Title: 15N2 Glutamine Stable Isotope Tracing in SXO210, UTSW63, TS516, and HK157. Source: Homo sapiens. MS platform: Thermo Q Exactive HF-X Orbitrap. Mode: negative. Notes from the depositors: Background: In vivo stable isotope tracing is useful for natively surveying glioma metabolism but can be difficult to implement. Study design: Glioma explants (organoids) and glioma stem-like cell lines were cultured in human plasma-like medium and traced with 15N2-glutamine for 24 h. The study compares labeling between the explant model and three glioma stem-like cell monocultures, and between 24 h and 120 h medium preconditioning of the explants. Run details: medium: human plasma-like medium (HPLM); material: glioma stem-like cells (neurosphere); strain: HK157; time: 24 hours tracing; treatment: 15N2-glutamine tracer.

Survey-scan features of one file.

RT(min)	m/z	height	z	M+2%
1.14	96.009	8.9e4	-	-
1.14	319.158	8.2e4	-	-
1.14	211.134	7.9e4	-	-
1.14	73.018	6.7e4	-	-
1.16	297.243	2.5e5	-	-
1.16	165.041	2.3e5	-	-
1.16	687.545	8.3e4	-	-
1.16	379.252	6.8e4	-	-
1.16	223.098	4.9e4	-	-
1.18	128.035	5.1e5	-	-
1.18	89.024	3.5e5	-	-
1.18	742.539	3.2e5	-	-
1.18	255.226	2.7e5	-	-
1.18	714.508	1.2e5	-	-
1.18	239.201	8.4e4	-	-
1.18	126.031	8.1e4	-	-
1.18	185.118	7.3e4	-	-
1.18	155.071	6.8e4	-	-
1.18	726.544	6.7e4	-	-
1.18	112.051	6.1e4	-	-
1.18	197.154	5.2e4	-	-
1.20	94.936	6.0e5	-	-
1.20	251.141	3.2e5	-	-
1.20	255.159	2.7e5	-	-
1.20	125.026	1.8e5	-	-
1.20	93.009	1.7e5	-	-
1.20	107.956	1.7e5	-	-
1.20	204.088	1.4e5	-	-
1.20	659.412	1.2e5	-	-
1.20	269.139	1.0e5	-	-
1.20	764.524	9.8e4	-	-
1.20	99.009	9.3e4	-	-
1.20	113.024	8.8e4	-	-
1.20	239.096	7.8e4	-	-
1.20	212.055	7.2e4	-	-
1.20	616.471	6.1e4	-	-
1.20	145.050	6.1e4	-	-
1.20	101.079	5.4e4	-	-
1.22	185.154	3.1e5	-	-
1.22	351.220	1.0e5	-	-
1.22	294.182	9.2e4	-	-
1.22	337.236	7.7e4	-	-
1.22	83.050	5.9e4	-	-
1.22	164.049	4.6e4	-	-
1.24	276.111	2.4e5	-	-
1.24	210.998	2.0e5	-	-
1.24	835.534	1.4e5	-	-
1.24	271.228	1.1e5	-	-
1.24	162.982	1.0e5	-	-
1.24	185.998	1.0e5	-	-
1.24	111.009	7.7e4	-	-
1.24	325.190	7.5e4	-	-
1.24	129.030	6.1e4	-	-
1.24	237.124	6.1e4	-	-
1.24	113.061	5.9e4	-	-
1.24	728.560	4.7e4	-	-
1.26	761.581	2.8e5	1	-
1.26	221.131	1.8e5	-	-
1.26	102.019	9.1e4	-	-
1.26	246.935	6.3e4	-	-
1.26	99.045	6.0e4	-	-
1.26	337.205	5.3e4	-	-
1.26	263.048	4.5e4	-	-
1.26	186.991	3.8e4	-	-
1.30	171.139	7.2e5	1	-
1.30	170.028	6.3e5	1	-
1.30	145.999	1.8e5	-	-
1.30	86.025	9.7e4	-	-
1.30	261.066	6.4e4	-	-
1.32	315.254	7.7e4	-	-
1.32	135.045	6.5e4	-	-
1.32	276.613	5.8e4	-	-
1.32	127.040	4.4e4	-	-
1.34	160.015	1.9e5	-	-
1.34	188.111	1.0e5	-	-
1.34	153.055	7.4e4	-	-
1.34	209.154	7.1e4	-	-
1.34	89.043	6.3e4	-	-
1.34	158.989	6.2e4	-	-
1.35	242.985	1.4e5	-	-
1.35	236.078	1.4e5	-	-
1.35	145.015	9.9e4	-	-
1.35	134.996	7.5e4	-	-
1.35	213.149	5.8e4	-	-
1.35	142.051	5.2e4	-	-
1.35	176.994	4.1e4	-	-
1.35	88.048	4.1e4	-	-
1.35	194.020	3.9e4	-	-
1.35	270.251	3.6e4	-	-
1.37	151.040	1.1e5	-	-
1.37	253.144	6.5e4	-	-
1.37	154.994	5.2e4	-	-
1.39	212.027	5.3e4	-	-
1.41	185.014	7.2e4	-	-
1.41	478.390	6.3e4	-	-
1.43	137.027	1.7e5	-	-
1.43	249.032	1.6e5	-	-
1.43	348.275	6.2e4	-	-
1.43	204.019	4.8e4	-	-
1.43	91.040	4.2e4	-	-
